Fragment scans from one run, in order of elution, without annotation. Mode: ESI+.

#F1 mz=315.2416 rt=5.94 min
313.236 99
313.216 100
313.167 43
313.134 56
300.234 37
299.191 16
298.338 54
296.295 60
295.198 56
294.146 72
285.730 57
278.186 63
276.019 32
272.224 59
266.958 53
262.097 49
255.974 69
254.150 19
243.728 54
223.065 73
187.061 56
166.100 40
135.003 76
133.103 78
113.964 68
106.059 28
97.063 62
84.915 19

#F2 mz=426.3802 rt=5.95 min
421.286 60
411.202 29
408.250 26
407.181 43
406.170 41
390.099 56
389.836 42
376.230 43
363.066 37
362.949 43
359.176 30
359.029 45
357.151 28
349.922 20
345.214 39
344.918 49
315.002 26
307.281 100
307.253 38
292.956 54
292.023 56
275.035 24
263.197 43
225.147 28
209.117 23
183.993 22
183.138 24
181.047 45

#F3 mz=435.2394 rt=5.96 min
433.313 33
433.266 30
432.280 43
423.503 23
423.196 26
416.408 35
414.166 26
392.713 26
389.047 21
387.240 19
387.154 34
331.066 30
329.031 23
326.955 31
323.911 39
321.147 69
321.138 100
313.035 36
295.810 32
279.033 22
244.913 30
227.008 34
215.160 34
203.017 34
149.981 25
132.106 38
115.072 38
100.882 33

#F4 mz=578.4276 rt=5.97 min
576.324 72
576.092 74
575.849 72
560.360 70
542.340 85
535.314 83
518.353 75
516.176 83
506.314 85
497.932 100
489.201 70
487.201 70
477.269 77
468.141 70
412.826 72
385.222 85
378.941 85
364.243 70
326.894 81
313.204 70
295.195 77
290.699 85
275.164 72
275.134 81
270.978 96
251.161 100
250.112 75
221.137 94

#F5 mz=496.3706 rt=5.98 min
493.364 41
493.275 60
471.220 56
467.138 40
465.156 62
464.266 48
461.239 58
455.255 47
454.877 40
444.312 40
428.081 46
405.329 46
398.384 64
365.113 54
358.170 39
357.157 39
351.118 46
312.296 42
239.943 52
188.110 65
184.075 100
183.869 41
173.088 47
160.085 66
135.080 48
125.002 44
120.984 46
104.107 45

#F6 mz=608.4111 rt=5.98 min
606.407 100
605.378 48
600.360 43
591.317 45
590.857 41
585.361 36
580.979 55
566.343 35
559.117 35
542.826 61
538.833 58
538.339 56
532.124 58
518.982 42
514.076 44
504.712 63
497.896 37
472.927 48
461.295 51
371.069 38
360.032 35
335.159 42
325.248 46
277.940 47
246.144 46
133.103 51
133.084 47
94.024 54

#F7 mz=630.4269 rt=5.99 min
628.901 42
628.387 70
627.407 68
613.350 51
611.361 51
609.335 39
609.178 100
593.060 50
592.183 46
591.355 43
591.007 55
587.033 41
584.783 38
572.787 46
571.874 45
567.324 66
564.843 46
564.328 59
548.082 57
485.235 54
482.923 41
464.317 42
348.197 46
303.886 46
295.218 42
237.132 46
201.121 63
155.100 67

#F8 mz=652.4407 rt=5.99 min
649.918 65
649.387 61
645.420 45
621.225 52
607.657 49
603.714 55
598.057 45
594.107 66
593.685 46
586.854 59
567.352 52
567.125 59
558.101 49
556.922 53
496.352 52
469.330 59
465.158 70
464.677 72
428.929 100
414.145 51
391.165 44
378.995 58
359.176 66
349.170 59
339.064 59
297.181 68
255.217 62
110.032 66

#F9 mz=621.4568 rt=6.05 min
619.383 69
619.336 54
612.630 61
607.945 61
605.196 67
591.529 100
572.805 87
537.083 61
533.616 84
533.372 63
523.229 66
508.927 61
507.057 66
502.278 54
497.203 76
431.194 67
429.832 85
425.138 75
379.184 70
341.064 54
304.247 63
289.096 57
273.868 52
271.224 66
245.972 61
221.137 60
188.074 57
99.099 54

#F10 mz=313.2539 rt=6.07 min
311.262 80
287.279 26
287.174 92
284.198 80
279.225 74
261.991 90
248.899 80
227.116 98
165.165 66
163.075 100
96.993 44

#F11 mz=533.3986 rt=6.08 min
531.356 42
531.311 100
530.862 61
530.811 52
530.376 82
521.341 40
513.322 73
511.462 52
485.901 84
478.699 46
437.522 55
435.224 58
429.877 60
424.896 63
419.222 42
416.895 81
387.141 42
321.056 51
304.139 52
281.875 45
279.159 49
251.855 55
245.146 73
211.061 87
171.104 46
162.991 52
143.066 60
136.008 75

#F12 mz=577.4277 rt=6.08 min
575.432 68
575.370 87
574.351 57
570.783 72
538.172 62
531.128 45
511.457 96
495.093 100
488.087 62
482.354 89
468.140 75
443.897 70
437.227 87
434.249 60
413.327 55
387.905 55
365.139 81
311.291 62
293.213 66
286.157 81
275.947 70
269.186 91
251.170 92
247.138 62
247.009 68
191.903 75
173.077 79
105.071 72

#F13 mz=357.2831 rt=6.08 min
355.358 19
352.920 12
341.354 86
340.355 64
339.341 53
338.357 50
333.245 52
332.193 59
326.182 81
322.323 66
312.289 67
311.937 74
309.178 50
301.224 19
299.168 79
298.279 86
298.035 60
297.153 71
285.286 93
277.724 38
250.739 86
241.929 69
229.048 86
221.084 59
160.967 22
142.954 100
133.985 86

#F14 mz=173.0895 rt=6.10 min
171.174 97
171.096 100
157.071 66
156.100 43
151.035 97
149.934 72
135.082 71
131.044 59
130.971 86
98.933 83
90.986 74

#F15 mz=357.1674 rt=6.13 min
355.654 41
355.339 54
355.211 36
354.318 84
351.132 62
339.346 47
338.346 100
337.172 6
333.205 35
332.207 50
321.123 24
313.978 19
313.788 23
313.189 38
310.968 15
307.381 64
303.300 51
299.166 38
295.194 38
271.263 12
263.235 49
245.127 58
239.151 30
171.891 72
158.185 54
155.102 60
133.089 60

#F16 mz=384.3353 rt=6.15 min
377.229 64
364.192 72
361.740 30
359.137 39
347.303 8
325.980 89
324.297 38
323.932 70
316.179 74
314.193 61
313.210 100
312.151 59
278.288 70
253.214 62
249.187 66
242.935 69
222.957 87
203.036 64
186.055 30
166.156 59
91.053 62

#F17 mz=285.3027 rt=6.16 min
283.264 70
275.966 26
267.198 59
265.240 30
263.002 59
247.244 93
241.230 57
204.021 91
201.183 54
191.181 85
182.901 43
180.934 100
141.852 93
140.109 35

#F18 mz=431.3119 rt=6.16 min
429.315 31
429.208 36
428.339 44
427.199 54
413.213 32
411.282 37
410.266 41
405.852 22
398.677 41
382.807 30
382.717 38
379.970 12
376.978 42
370.267 21
370.163 42
367.706 59
367.279 11
362.925 34
360.216 40
352.707 11
352.128 100
345.147 34
341.239 49
339.027 37
335.165 41
259.016 48
255.162 46
189.129 45

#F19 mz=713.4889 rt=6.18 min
710.397 94
710.176 65
678.036 84
669.390 61
668.186 63
666.305 60
634.776 90
631.311 74
578.356 79
577.151 65
467.773 71
451.833 74
419.217 77
403.223 69
394.362 77
371.171 63
350.036 60
317.177 71
308.915 76
306.952 68
267.061 71
233.079 69
227.130 66
209.209 66
198.993 97
194.142 66
135.004 100
77.092 66

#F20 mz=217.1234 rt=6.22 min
197.983 27
196.162 98
176.087 62
161.146 100
153.056 52
149.150 96

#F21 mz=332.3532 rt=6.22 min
330.335 24
321.261 23
313.904 17
313.326 21
313.273 14
312.772 23
312.326 26
307.206 28
304.253 34
303.756 24
290.257 28
289.155 44
288.145 31
281.263 25
266.869 21
257.819 23
230.869 18
225.038 24
221.989 29
212.233 21
203.918 26
200.912 20
171.984 19
149.063 31
140.052 30
119.086 100
110.979 30
104.062 21

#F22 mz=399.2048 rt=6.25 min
397.192 45
391.726 62
386.162 60
384.069 85
380.315 75
369.153 71
360.242 62
341.128 80
314.867 53
283.259 96
282.188 100
259.051 76
211.118 56
210.165 85
209.044 80
204.197 25
163.074 84
97.065 58

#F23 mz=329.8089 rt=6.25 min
327.263 42
327.213 64
327.151 29
321.272 100
314.337 50
312.323 44
309.905 37
308.949 34
298.137 63
296.189 31
289.159 34
286.284 50
285.268 34
272.062 33
271.164 49
271.056 47
194.092 7
189.024 38
184.884 12
174.990 64
174.112 21
119.087 63

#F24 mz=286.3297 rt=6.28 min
271.052 71
269.303 53
268.311 100
259.141 71
249.262 95
247.244 52
244.152 48
240.232 66
221.228 57
219.088 59
187.169 81
143.099 59
133.068 57
131.062 14
131.001 64
128.106 86
111.079 21
82.001 59

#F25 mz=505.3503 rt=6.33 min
503.356 73
503.329 74
502.843 90
502.308 92
502.267 84
489.366 73
488.301 78
461.788 92
459.273 88
458.301 80
449.809 74
421.223 74
420.660 96
417.917 74
391.140 98
332.155 78
330.145 78
327.231 100
327.195 80
303.108 92
302.959 78
243.124 80
220.953 78
188.101 88
173.132 100
165.088 86
161.093 84
142.944 100

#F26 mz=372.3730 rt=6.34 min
335.285 32
333.200 74
319.310 57
301.147 58
294.865 68
284.267 44
283.902 12
283.261 100
282.235 18
265.165 60
229.011 53
214.917 58
209.197 53
172.870 30
172.852 55
165.187 57
144.115 65
133.100 69

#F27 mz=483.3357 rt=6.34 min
481.367 60
481.268 100
480.820 66
475.920 42
463.376 55
449.260 63
443.929 43
441.174 51
421.182 48
419.183 39
405.783 60
376.989 76
372.164 63
367.133 58
353.293 40
351.182 66
341.261 49
314.793 45
295.183 85
260.986 49
227.067 63
217.935 45
152.022 63
146.102 69
135.116 63
130.080 66
108.016 36
97.022 70

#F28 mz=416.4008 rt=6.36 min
414.366 36
414.264 35
406.272 48
392.269 25
377.073 45
375.880 33
375.194 33
374.170 37
374.070 29
373.162 21
354.198 33
353.214 20
352.130 32
349.432 31
312.045 29
303.999 43
298.282 29
297.281 100
297.179 44
272.246 39
243.158 50
215.141 31
215.048 29
206.909 31
127.886 40
84.097 32

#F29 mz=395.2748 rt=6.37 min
393.310 46
393.203 36
392.778 46
384.197 41
380.190 64
370.200 45
367.907 33
363.205 43
357.166 49
352.160 31
335.160 20
332.949 34
319.278 17
309.194 33
307.105 47
303.122 28
270.715 50
265.178 33
243.233 42
234.999 41
222.146 56
177.113 100
170.193 30
141.095 38
115.080 53

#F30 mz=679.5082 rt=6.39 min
677.924 90
677.432 76
676.288 58
675.833 76
675.373 59
673.951 58
660.987 70
657.370 58
649.420 70
641.912 80
562.888 76
550.914 66
526.891 71
519.255 75
517.090 64
505.223 64
439.240 66
433.057 61
406.252 61
353.262 64
325.253 68
321.229 63
291.145 59
257.819 100
234.140 70
169.081 76
157.102 83
139.993 59

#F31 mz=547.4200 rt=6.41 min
545.621 76
545.333 78
545.286 69
526.905 84
526.503 100
510.195 76
491.696 90
491.206 84
485.271 80
483.497 71
479.951 82
473.963 73
463.255 94
437.241 96
415.135 71
346.970 65
340.924 88
337.415 71
330.394 88
314.813 90
310.935 84
287.770 92
247.938 78
205.115 67
173.137 78
169.120 90
133.095 100
123.118 76

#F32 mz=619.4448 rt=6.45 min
617.862 58
617.386 87
617.017 100
616.751 64
616.232 68
559.230 55
522.225 70
499.305 71
472.102 62
467.023 65
441.901 54
432.114 59
404.801 55
395.302 51
393.014 59
378.682 65
373.281 52
338.267 57
315.110 59
272.078 61
249.799 90
236.169 84
229.080 70
174.031 83
146.013 62
124.080 70
118.077 62
109.073 71

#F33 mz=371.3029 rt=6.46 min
369.749 9
369.350 58
369.225 54
369.168 51
361.848 16
358.352 20
358.186 19
357.027 42
329.267 63
324.321 61
301.137 65
287.082 65
285.103 43
283.265 100
283.124 49
267.841 67
259.156 16
256.291 32
255.139 35
253.796 47
209.053 41
189.024 41
153.132 43

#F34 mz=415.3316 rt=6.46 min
413.258 100
411.494 46
373.793 58
371.166 48
351.223 35
346.192 46
338.048 49
314.926 43
301.150 65
299.240 61
297.272 72
294.953 65
280.059 74
269.802 59
267.890 32
262.947 38
214.129 58
211.060 71
208.167 38
172.940 64
166.155 84
147.111 58
136.926 52
90.868 43

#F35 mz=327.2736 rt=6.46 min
325.264 75
325.210 49
325.131 62
325.103 78
324.206 44
310.153 80
289.007 42
286.280 91
285.279 73
281.937 71
275.075 9
267.281 69
186.951 56
147.176 11
141.094 53
124.933 80
122.100 89
121.106 100
95.085 67

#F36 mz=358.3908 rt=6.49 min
356.707 32
356.305 98
356.253 75
350.176 51
340.356 92
337.978 60
319.238 47
305.732 64
300.332 96
299.202 51
293.012 64
240.265 85
219.019 64
195.204 53
177.110 100
138.132 66

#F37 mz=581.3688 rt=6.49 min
579.412 54
579.378 81
579.306 36
551.343 56
538.828 58
524.719 58
500.987 68
469.218 53
438.057 30
409.015 81
378.179 100
357.952 83
303.153 68
288.959 27
288.212 58
285.029 78
255.053 63
251.125 75
241.043 95
238.966 85
223.146 75
175.145 27

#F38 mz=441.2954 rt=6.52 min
439.299 86
438.253 64
435.968 53
433.877 44
433.230 100
430.266 72
425.307 44
419.215 52
418.197 39
401.170 64
400.174 69
394.886 67
391.839 52
374.111 91
372.255 58
368.693 56
367.219 81
339.897 73
333.097 52
325.957 44
299.205 56
286.185 84
275.224 48
238.059 52
216.093 62
149.145 62
127.142 55
102.092 69

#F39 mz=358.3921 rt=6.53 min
356.245 83
352.705 90
340.385 31
340.316 29
339.391 33
339.355 40
324.374 75
323.225 54
297.168 71
289.033 63
269.880 100
267.261 92
237.157 73
227.024 96
181.967 75
119.108 92

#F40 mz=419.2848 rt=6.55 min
417.372 48
417.306 65
417.267 52
417.243 61
416.371 59
399.167 56
385.296 44
375.201 42
358.992 46
358.882 58
339.197 58
335.203 55
332.001 68
331.190 66
325.209 76
284.268 86
283.261 52
271.061 70
270.976 52
254.081 68
246.923 56
219.874 79
203.190 46
202.867 55
192.042 77
174.106 100
141.132 75
129.094 49

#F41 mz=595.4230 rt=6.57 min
593.367 50
580.599 38
539.326 33
529.964 35
518.397 34
517.363 34
510.274 38
509.277 100
484.998 45
468.274 39
441.302 30
413.202 39
399.239 34
389.286 43
379.289 39
346.195 34
318.236 34
281.228 31
272.166 38
271.153 43
243.116 38
230.116 41
216.093 37
200.105 34
192.771 43
157.082 39
148.863 46
147.096 32

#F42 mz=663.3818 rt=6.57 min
661.457 53
659.012 37
624.521 35
622.921 36
617.357 31
600.164 33
573.382 39
565.135 32
544.449 30
544.388 73
543.382 100
539.349 32
391.106 34
298.211 28
287.212 28
279.792 33
279.163 34
239.089 31
233.120 32
221.132 28
213.835 28
212.046 44
186.977 31
184.078 28
178.112 34
143.086 29
142.942 33
133.083 39

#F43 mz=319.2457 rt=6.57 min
317.218 75
317.115 66
309.679 86
303.211 100
261.145 54
230.935 78
210.052 25
188.122 85
167.934 78
155.096 58
125.993 41

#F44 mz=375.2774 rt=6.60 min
373.341 39
373.210 100
372.169 76
365.923 75
356.188 41
335.195 73
317.203 24
315.197 43
306.922 88
287.182 69
277.201 57
275.095 90
263.239 84
262.920 86
251.095 18
193.225 26
190.874 31
177.112 63
156.947 78
143.036 47

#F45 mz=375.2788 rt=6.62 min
373.267 42
373.198 100
352.300 52
344.368 47
343.346 9
337.728 61
315.193 56
305.275 67
248.146 61
209.149 63
207.103 69
187.154 55
160.870 47
149.023 53
81.869 73

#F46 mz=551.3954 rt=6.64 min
549.842 85
549.325 75
548.974 100
534.267 76
530.168 56
528.781 58
522.326 75
519.833 75
519.311 60
511.991 64
508.988 95
492.161 55
488.209 56
484.116 75
475.322 58
441.158 78
439.276 62
425.209 62
423.284 80
359.937 85
327.693 65
301.142 78
284.984 56
275.200 80
250.912 55
240.088 76
155.068 60
111.039 71

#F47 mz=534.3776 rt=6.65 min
532.856 80
532.361 65
531.379 100
525.245 85
523.582 85
495.358 78
486.145 75
484.944 62
443.204 58
441.150 84
417.134 76
398.117 69
393.205 85
368.221 85
351.221 64
347.002 98
324.183 60
304.917 64
279.126 60
279.099 64
277.207 60
272.083 64
270.972 71
251.164 64
226.277 75
208.126 80
155.033 58
78.876 80

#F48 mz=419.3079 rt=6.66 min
417.373 75
417.256 49
417.182 72
416.699 47
416.447 32
416.371 100
416.297 72
416.171 57
405.392 40
404.243 38
401.009 30
392.838 60
389.089 68
378.127 42
376.967 60
357.217 68
348.126 77
339.221 83
331.870 89
327.152 87
313.214 60
288.931 60
265.153 55
238.970 34
212.898 74
191.157 53
187.140 87
84.053 66

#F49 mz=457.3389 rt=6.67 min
455.211 73
454.824 57
454.778 63
454.262 82
440.223 62
438.254 58
437.289 67
425.285 70
416.106 63
414.274 67
413.286 67
408.925 73
399.253 65
394.216 77
389.219 72
373.704 65
373.214 87
368.924 62
354.230 57
339.229 82
327.736 92
294.217 100
269.108 60
257.240 65
255.131 55
243.945 67
232.148 77
221.099 80

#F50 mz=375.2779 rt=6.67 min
373.267 83
360.711 96
359.299 89
333.314 98
315.175 70
313.207 64
306.897 55
303.962 60
285.158 94
284.151 17
276.909 100
263.316 68
237.941 77
210.068 66
176.096 79
158.930 79

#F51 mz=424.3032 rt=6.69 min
422.761 53
422.296 100
422.253 49
421.294 43
421.267 50
416.297 45
413.282 66
403.703 54
394.208 53
385.176 45
377.894 43
376.056 55
369.073 49
356.288 50
340.201 46
333.205 60
329.027 51
314.088 57
287.684 64
287.154 66
272.178 60
257.249 59
229.913 47
217.971 58
202.895 50
188.099 61
169.003 47
133.115 51

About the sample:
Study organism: Homo sapiens
MS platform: maXis
Title: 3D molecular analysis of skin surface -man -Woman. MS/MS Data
